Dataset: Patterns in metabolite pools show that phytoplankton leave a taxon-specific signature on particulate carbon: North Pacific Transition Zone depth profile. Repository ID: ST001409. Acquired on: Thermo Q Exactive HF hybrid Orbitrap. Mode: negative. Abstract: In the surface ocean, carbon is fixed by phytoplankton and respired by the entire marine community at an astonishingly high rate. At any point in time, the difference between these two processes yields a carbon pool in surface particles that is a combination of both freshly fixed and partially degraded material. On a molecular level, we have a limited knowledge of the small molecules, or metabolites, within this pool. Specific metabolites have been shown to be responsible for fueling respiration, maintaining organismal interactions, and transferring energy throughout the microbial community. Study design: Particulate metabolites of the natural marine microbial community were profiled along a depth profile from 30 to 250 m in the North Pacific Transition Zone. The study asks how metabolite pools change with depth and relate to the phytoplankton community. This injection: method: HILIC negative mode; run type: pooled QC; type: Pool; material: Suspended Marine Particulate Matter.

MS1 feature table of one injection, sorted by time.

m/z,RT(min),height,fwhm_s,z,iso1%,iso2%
110.035,18.45,1.7e5,15,-,-,-
124.051,18.45,1.6e5,8,-,-,-
163.062,18.46,3.2e5,6,-,-,-
159.067,18.46,2.0e5,7,-,-,-
133.051,18.46,1.8e5,15,-,-,-
125.035,18.46,1.4e5,17,-,-,-
151.039,18.48,1.1e5,7,-,-,-
196.976,18.51,4.3e5,10,-,-,-
216.830,18.54,1.4e5,25,-,-,-
74.024,18.54,1.2e5,12,-,-,-
61.005,18.55,1.6e5,8,-,-,-
60.978,18.57,2.5e5,13,-,-,-
165.040,18.57,1.2e5,15,-,-,-
143.071,18.57,1.1e5,7,-,-,-
258.883,18.59,1.2e5,10,-,-,-
118.903,18.59,1.0e5,7,-,-,-
61.004,18.60,1.9e5,14,-,-,-
61.037,18.60,1.2e5,10,-,-,-
61.998,18.62,1.9e5,9,-,-,-
125.035,18.62,1.5e5,5,-,-,-
138.019,18.62,1.4e5,26,-,-,-
249.977,18.63,1.7e5,87,-,-,-
61.002,18.65,3.6e5,10,-,-,-
107.024,18.65,2.4e5,7,-,-,-
149.009,18.65,2.3e5,85,-,-,-
65.013,18.65,1.4e5,7,-,-,-
60.978,18.65,1.4e5,10,-,-,-
221.801,18.68,1.4e5,14,-,-,-
258.882,18.71,1.3e5,7,-,-,-
213.073,18.73,1.0e5,9,-,-,-
61.010,18.74,2.2e5,27,-,-,-
60.974,18.74,2.2e5,40,-,-,-
61.005,18.74,1.6e5,15,-,-,-
116.906,18.76,1.2e5,30,-,-,-
111.019,18.77,1.4e5,11,-,-,-
107.933,18.77,8.2e4,15,-,-,-
294.850,18.79,1.9e5,12,-,-,-
358.842,18.79,1.6e5,74,-,-,-
130.040,18.80,3.9e5,6,-,-,-
163.062,18.80,3.2e5,8,-,-,-
131.036,18.80,3.1e5,9,-,-,-
120.056,18.80,3.1e5,14,-,-,-
134.035,18.80,2.7e5,9,-,-,-
105.045,18.80,2.6e5,7,-,-,-
118.040,18.80,2.4e5,7,-,-,-
159.067,18.80,2.3e5,12,-,-,-
171.067,18.80,2.2e5,8,-,-,-
175.062,18.80,2.1e5,7,-,-,-
186.078,18.80,1.7e5,6,-,-,-
143.071,18.80,1.2e5,7,-,-,-
138.067,18.80,1.2e5,11,-,-,-
149.046,18.80,1.1e5,9,-,-,-
148.051,18.82,4.5e5,7,-,-,-
145.051,18.82,4.4e5,9,-,-,-
136.051,18.82,4.1e5,10,-,-,-
95.024,18.82,2.8e5,8,-,-,-
122.035,18.82,2.7e5,9,-,-,-
107.024,18.82,2.5e5,8,-,-,-
123.056,18.82,2.5e5,5,-,-,-
125.035,18.82,2.1e5,8,-,-,-
150.067,18.82,2.1e5,11,-,-,-
110.035,18.82,2.0e5,11,-,-,-
133.051,18.82,1.9e5,7,-,-,-
124.051,18.82,1.7e5,22,-,-,-
65.013,18.82,1.7e5,11,-,-,-
108.019,18.82,1.4e5,10,-,-,-
157.051,18.82,1.4e5,12,-,-,-
137.035,18.82,1.2e5,8,-,-,-
224.906,18.83,1.5e5,32,-,-,-
314.877,18.85,1.3e5,25,-,-,-
126.935,18.85,1.0e5,18,-,-,-
103.998,18.85,9.9e4,11,-,-,-
74.024,18.87,1.4e5,25,-,-,-
121.040,18.87,9.9e4,15,-,-,-
91.039,18.87,9.8e4,10,-,-,-
61.036,18.90,3.6e5,33,-,-,-
254.857,18.90,2.3e5,17,-,-,-
61.027,18.91,3.3e5,18,-,-,-
61.002,18.93,3.6e5,9,-,-,-
60.978,18.93,1.4e5,14,-,-,-
226.054,18.94,1.1e5,7,-,-,-
97.040,18.96,1.4e5,22,-,-,-
308.049,18.96,1.4e5,19,-,-,-
223.798,18.98,1.8e5,31,-,-,-
61.006,18.98,1.7e5,5,-,-,-
143.071,18.98,1.1e5,14,-,-,-
88.003,18.99,1.6e5,41,-,-,-
134.864,19.01,1.4e5,7,-,-,-
138.019,19.01,1.3e5,7,-,-,-
374.806,19.02,1.5e5,51,-,-,-
60.974,19.04,2.0e5,34,-,-,-
118.040,19.04,1.9e5,20,-,-,-
81.045,19.05,2.4e5,38,-,-,-
105.045,19.05,2.1e5,10,-,-,-
130.040,19.05,1.7e5,13,-,-,-
175.062,19.05,1.6e5,5,-,-,-
137.035,19.05,1.5e5,12,-,-,-
111.055,19.05,1.4e5,8,-,-,-
111.019,19.05,1.2e5,13,-,-,-
162.067,19.05,1.2e5,7,-,-,-
157.015,19.08,1.1e5,11,-,-,-
158.934,19.10,3.4e5,67,-,-,-
107.043,19.10,1.3e5,10,-,-,-
114.019,19.10,9.4e4,5,-,-,-
60.980,19.12,1.6e5,8,-,-,-
294.850,19.13,1.5e5,30,-,-,-
108.019,19.13,1.2e5,8,-,-,-
117.018,19.15,1.4e5,30,-,-,-
61.027,19.16,3.6e5,28,-,-,-
61.004,19.16,2.6e5,7,-,-,-
61.009,19.16,2.1e5,23,-,-,-
61.009,19.18,2.0e5,34,-,-,-
60.975,19.19,2.1e5,11,-,-,-
352.824,19.19,1.6e5,41,-,-,-
216.830,19.21,1.7e5,36,-,-,-
99.019,19.21,1.2e5,10,-,-,-
95.024,19.24,2.3e5,27,-,-,-
192.910,19.26,2.8e5,38,-,-,-
224.906,19.26,2.2e5,25,-,-,-
171.139,19.27,1.7e5,89,-,-,-
145.051,19.32,4.8e5,12,-,-,-
111.055,19.32,1.3e5,25,-,-,-
116.934,19.33,3.8e5,59,-,-,-
105.045,19.33,2.0e5,10,-,-,-
97.040,19.33,1.7e5,9,-,-,-
143.071,19.35,1.2e5,17,-,-,-
144.975,19.35,1.0e5,8,-,-,-
117.018,19.38,1.4e5,39,-,-,-
226.055,19.38,1.1e5,8,-,-,-
227.562,19.41,2.3e5,48,-,-,-
82.029,19.43,3.0e5,18,-,-,-
260.874,19.43,2.2e5,67,-,-,-
118.040,19.43,2.1e5,13,-,-,-
120.056,19.43,2.1e5,4,-,-,-
133.051,19.43,2.0e5,10,-,-,-
111.019,19.43,2.0e5,12,-,-,-
88.003,19.43,1.3e5,17,-,-,-
169.834,19.43,1.2e5,32,-,-,-
227.558,19.45,2.3e5,55,-,-,-
157.015,19.46,1.2e5,9,-,-,-
107.933,19.46,9.1e4,13,-,-,-
101.023,19.48,3.5e5,85,-,-,-
80.011,19.52,1.4e5,10,-,-,-
78.958,19.54,1.2e5,10,-,-,-
216.830,19.54,1.2e5,15,-,-,-
122.967,19.57,1.0e5,16,-,-,-
88.003,19.59,1.2e5,6,-,-,-
98.973,19.62,1.8e5,14,-,-,-
258.882,19.64,1.8e5,70,-,-,-
60.978,19.65,2.5e5,8,-,-,-
138.019,19.67,1.4e5,39,-,-,-
213.073,19.67,1.4e5,24,-,-,-
61.027,19.68,3.2e5,29,-,-,-
189.078,19.68,1.7e5,63,-,-,-
136.862,19.68,9.1e4,7,-,-,-
122.035,19.70,4.5e5,8,-,-,-
118.040,19.70,2.9e5,17,-,-,-
133.051,19.70,2.6e5,8,-,-,-
61.009,19.70,2.4e5,53,-,-,-
137.035,19.70,2.0e5,16,-,-,-
111.019,19.70,1.8e5,19,-,-,-
167.057,19.70,1.3e5,17,-,-,-
186.078,19.70,1.3e5,8,-,-,-
140.046,19.70,1.1e5,9,-,-,-
99.019,19.75,1.5e5,16,-,-,-
92.024,19.76,4.9e5,13,-,-,-
82.029,19.76,4.7e5,11,-,-,-
65.997,19.76,4.1e5,17,-,-,-
107.024,19.76,3.8e5,5,-,-,-
124.051,19.76,2.8e5,8,-,-,-
125.035,19.76,2.6e5,11,-,-,-
175.062,19.76,2.5e5,23,-,-,-
147.067,19.76,2.5e5,14,-,-,-
171.067,19.76,2.3e5,12,-,-,-
162.067,19.76,2.1e5,18,-,-,-
93.008,19.76,2.0e5,16,-,-,-
113.035,19.76,1.6e5,12,-,-,-
114.019,19.76,1.6e5,33,-,-,-
226.054,19.76,1.2e5,10,-,-,-
65.013,19.78,4.3e5,11,-,-,-
61.010,19.78,1.8e5,14,-,-,-
223.798,19.78,1.4e5,27,-,-,-
97.040,19.79,2.4e5,20,-,-,-
80.011,19.79,1.6e5,15,-,-,-
119.024,19.79,1.2e5,15,-,-,-
130.040,19.82,2.7e5,18,-,-,-
192.910,19.82,1.7e5,49,-,-,-
143.071,19.82,9.6e4,10,-,-,-
88.003,19.84,1.5e5,19,-,-,-
177.078,19.86,1.9e5,8,-,-,-
60.974,19.87,2.0e5,13,-,-,-
98.973,19.87,1.2e5,12,-,-,-
100.039,19.87,9.5e4,15,-,-,-
91.039,19.89,1.0e5,13,-,-,-
255.901,19.92,9.2e4,10,-,-,-
61.027,19.95,3.2e5,19,-,-,-
169.833,19.95,1.1e5,15,-,-,-
226.054,19.99,9.6e4,10,-,-,-
216.830,20.00,1.1e5,15,-,-,-
166.957,20.03,2.0e5,36,-,-,-
149.009,20.03,1.2e5,16,-,-,-
60.957,20.05,3.2e5,9,-,-,-
157.015,20.05,1.0e5,14,-,-,-
160.051,20.06,8.0e4,8,-,-,-
138.067,20.08,1.5e5,14,-,-,-
91.039,20.08,1.3e5,9,-,-,-
72.992,20.10,1.5e5,15,-,-,-
164.939,20.10,9.1e4,6,-,-,-
60.974,20.11,1.8e5,8,-,-,-
60.979,20.14,2.5e5,66,-,-,-
199.170,20.14,1.4e5,11,-,-,-
118.903,20.14,1.0e5,13,-,-,-
100.039,20.18,9.8e4,7,-,-,-
99.019,20.19,1.7e5,17,-,-,-
143.071,20.19,1.5e5,17,-,-,-
137.035,20.19,1.5e5,19,-,-,-
80.011,20.19,1.5e5,45,-,-,-
138.019,20.19,1.4e5,35,-,-,-
186.078,20.19,1.3e5,16,-,-,-
187.062,20.21,1.4e5,9,-,-,-
90.009,20.21,1.3e5,9,-,-,-
107.933,20.24,1.1e5,11,-,-,-
60.974,20.25,2.3e5,25,-,-,-
172.062,20.25,1.1e5,12,-,-,-
196.935,20.27,1.3e5,40,-,-,-
147.067,20.29,1.6e5,32,-,-,-
258.882,20.32,1.9e5,27,-,-,-
112.998,20.32,1.0e5,8,-,-,-
61.017,20.33,4.4e5,6,-,-,-
255.901,20.33,1.4e5,22,-,-,-
171.138,20.35,1.5e5,23,-,-,-
216.830,20.35,1.1e5,8,-,-,-
111.055,20.37,1.9e5,9,-,-,-
149.046,20.37,1.1e5,14,-,-,-
61.009,20.40,2.2e5,29,-,-,-
60.977,20.40,1.3e5,5,-,-,-
213.073,20.40,1.2e5,17,-,-,-
135.944,20.41,5.1e5,73,-,-,-
167.057,20.41,1.3e5,25,-,-,-
74.024,20.43,1.9e5,79,-,-,-
224.907,20.43,1.2e5,15,-,-,-
164.046,20.43,9.2e4,8,-,-,-
114.019,20.45,1.4e5,22,-,-,-
100.039,20.45,1.1e5,10,-,-,-
94.029,20.46,1.1e5,6,-,-,-
98.973,20.48,1.3e5,10,-,-,-
116.906,20.48,1.3e5,29,-,-,-
91.039,20.51,1.3e5,6,-,-,-
61.002,20.52,3.9e5,16,-,-,-
131.036,20.52,2.9e5,10,-,-,-
138.066,20.52,1.5e5,24,-,-,-
92.024,20.54,4.5e5,10,-,-,-
105.045,20.54,4.3e5,6,-,-,-
134.035,20.54,3.5e5,8,-,-,-
118.040,20.54,2.7e5,8,-,-,-
175.062,20.54,2.6e5,28,-,-,-
121.040,20.54,2.5e5,21,-,-,-
93.008,20.54,2.5e5,5,-,-,-
227.560,20.54,2.3e5,34,-,-,-
187.062,20.54,2.0e5,8,-,-,-
137.035,20.54,1.7e5,15,-,-,-
152.046,20.54,1.1e5,4,-,-,-
90.009,20.54,1.1e5,12,-,-,-
294.904,20.54,1.0e5,14,-,-,-
140.046,20.54,1.0e5,5,-,-,-
198.078,20.54,9.9e4,7,-,-,-
65.997,20.56,3.3e5,21,-,-,-
184.938,20.57,1.5e5,75,-,-,-
280.874,20.57,1.0e5,12,-,-,-
61.027,20.59,3.5e5,30,-,-,-
60.974,20.59,2.3e5,22,-,-,-
158.008,20.62,1.2e5,5,-,-,-
322.863,20.64,1.2e5,9,-,-,-
116.906,20.67,1.1e5,10,-,-,-
112.998,20.67,1.1e5,6,-,-,-
117.018,20.71,1.4e5,17,-,-,-
121.051,20.75,3.7e5,15,-,-,-
171.067,20.75,3.6e5,10,-,-,-
114.019,20.75,1.7e5,10,-,-,-
137.035,20.75,1.6e5,12,-,-,-
192.910,20.75,1.1e5,18,-,-,-
262.908,20.76,3.6e5,40,-,-,-
61.009,20.76,1.9e5,37,-,-,-
394.852,20.78,1.2e5,18,-,-,-
226.054,20.79,9.7e4,18,-,-,-
122.035,20.81,4.1e5,8,-,-,-
118.040,20.81,2.5e5,13,-,-,-
99.019,20.81,2.1e5,10,-,-,-
189.078,20.81,1.8e5,11,-,-,-
133.051,20.82,3.2e5,12,-,-,-
93.008,20.82,1.9e5,13,-,-,-
149.046,20.82,1.5e5,15,-,-,-
157.051,20.84,2.2e5,15,-,-,-
152.917,20.86,1.2e5,15,-,-,-
118.903,20.87,1.1e5,26,-,-,-
111.055,20.89,1.8e5,13,-,-,-
90.009,20.89,1.7e5,11,-,-,-
164.046,20.89,1.1e5,12,-,-,-
116.906,20.94,1.2e5,17,-,-,-
61.027,20.95,3.5e5,12,-,-,-
164.939,20.97,1.1e5,5,-,-,-
107.933,20.97,1.1e5,8,-,-,-
61.018,20.98,5.0e5,6,-,-,-
131.036,21.00,4.7e5,8,-,-,-
122.035,21.00,4.4e5,4,-,-,-
121.040,21.00,2.4e5,8,-,-,-
147.067,21.00,1.8e5,10,-,-,-
177.078,21.00,1.7e5,8,-,-,-
173.046,21.00,1.5e5,10,-,-,-
189.078,21.02,1.6e5,8,-,-,-
113.035,21.02,1.2e5,15,-,-,-
149.009,21.02,1.1e5,19,-,-,-
80.011,21.03,1.2e5,11,-,-,-
223.798,21.03,9.7e4,15,-,-,-
60.957,21.05,3.8e5,37,-,-,-
227.557,21.06,2.2e5,24,-,-,-
157.015,21.06,1.7e5,62,-,-,-
171.139,21.06,1.6e5,54,-,-,-
175.062,21.08,2.2e5,10,-,-,-
66.009,21.08,2.0e5,14,-,-,-
138.067,21.08,1.7e5,10,-,-,-
119.024,21.08,1.7e5,4,-,-,-
206.047,21.08,8.5e4,6,-,-,-
97.972,21.08,8.3e4,5,-,-,-
196.935,21.09,1.5e5,64,-,-,-
84.019,21.09,1.1e5,10,-,-,-
138.019,21.11,1.4e5,33,-,-,-
96.008,21.11,9.6e4,8,-,-,-
125.035,21.13,2.7e5,7,-,-,-
99.019,21.13,1.6e5,14,-,-,-
61.037,21.13,1.5e5,32,-,-,-
117.018,21.14,1.2e5,21,-,-,-
252.893,21.16,1.0e5,11,-,-,-
222.915,21.17,4.5e5,83,-,-,-
111.055,21.19,1.5e5,13,-,-,-
160.051,21.20,1.7e5,9,-,-,-
147.067,21.20,1.2e5,9,-,-,-
61.002,21.22,3.5e5,5,-,-,-
107.933,21.22,1.6e5,13,-,-,-
91.039,21.22,1.1e5,8,-,-,-
125.899,21.24,4.4e5,12,-,-,-
60.978,21.24,1.7e5,6,-,-,-
255.901,21.25,2.2e5,31,-,-,-
256.891,21.28,2.0e5,79,-,-,-
64.000,21.28,1.4e5,12,-,-,-
199.170,21.28,9.6e4,10,-,-,-
61.027,21.30,3.5e5,26,-,-,-
192.910,21.30,1.2e5,17,-,-,-
158.934,21.31,1.3e5,21,-,-,-
227.559,21.35,2.5e5,22,-,-,-
143.071,21.38,1.8e5,38,-,-,-
97.972,21.41,1.2e5,14,-,-,-
135.944,21.42,3.9e5,16,-,-,-
60.980,21.42,2.1e5,28,-,-,-
227.556,21.42,2.1e5,18,-,-,-
117.018,21.42,1.3e5,14,-,-,-
125.899,21.44,4.7e5,23,-,-,-
66.009,21.44,2.6e5,6,-,-,-
65.997,21.44,2.5e5,5,-,-,-
138.067,21.44,1.7e5,20,-,-,-
159.067,21.45,2.8e5,10,-,-,-
177.078,21.45,1.9e5,20,-,-,-
166.062,21.45,1.2e5,7,-,-,-
113.035,21.47,1.6e5,6,-,-,-
72.992,21.47,1.5e5,11,-,-,-
105.045,21.49,4.9e5,6,-,-,-
120.056,21.49,4.8e5,6,-,-,-
107.043,21.49,4.4e5,9,-,-,-
130.040,21.49,4.3e5,8,-,-,-
171.067,21.49,4.2e5,6,-,-,-
118.040,21.49,3.8e5,8,-,-,-
157.051,21.49,3.5e5,8,-,-,-
93.008,21.49,3.4e5,6,-,-,-
147.067,21.49,2.8e5,18,-,-,-
186.078,21.49,2.7e5,14,-,-,-
162.067,21.49,2.6e5,12,-,-,-
149.046,21.49,2.6e5,17,-,-,-
173.046,21.49,2.2e5,10,-,-,-
121.040,21.49,2.2e5,15,-,-,-
119.024,21.49,1.4e5,10,-,-,-
94.029,21.49,1.3e5,9,-,-,-
249.977,21.49,7.5e4,7,-,-,-
91.039,21.52,9.9e4,8,-,-,-
167.057,21.53,1.4e5,13,-,-,-
224.906,21.55,1.1e5,10,-,-,-
61.003,21.56,3.7e5,20,-,-,-
61.010,21.58,2.1e5,9,-,-,-
107.933,21.58,1.4e5,9,-,-,-
64.000,21.61,1.5e5,11,-,-,-
227.559,21.63,2.4e5,17,-,-,-
60.974,21.64,1.9e5,22,-,-,-
158.934,21.64,1.0e5,17,-,-,-
118.903,21.64,7.7e4,8,-,-,-
268.925,21.67,1.2e5,9,-,-,-
223.798,21.67,1.1e5,7,-,-,-
164.046,21.71,9.1e4,7,-,-,-
61.037,21.72,1.5e5,12,-,-,-
196.936,21.72,1.2e5,13,-,-,-
288.887,21.74,1.9e5,29,-,-,-
61.009,21.78,2.0e5,14,-,-,-
226.054,21.78,1.0e5,10,-,-,-
178.934,21.80,1.9e5,9,-,-,-
84.019,21.83,1.4e5,14,-,-,-
434.844,21.83,1.1e5,12,-,-,-
299.883,21.86,1.4e5,8,-,-,-
157.015,21.91,1.2e5,16,-,-,-
139.975,21.94,1.1e5,6,-,-,-
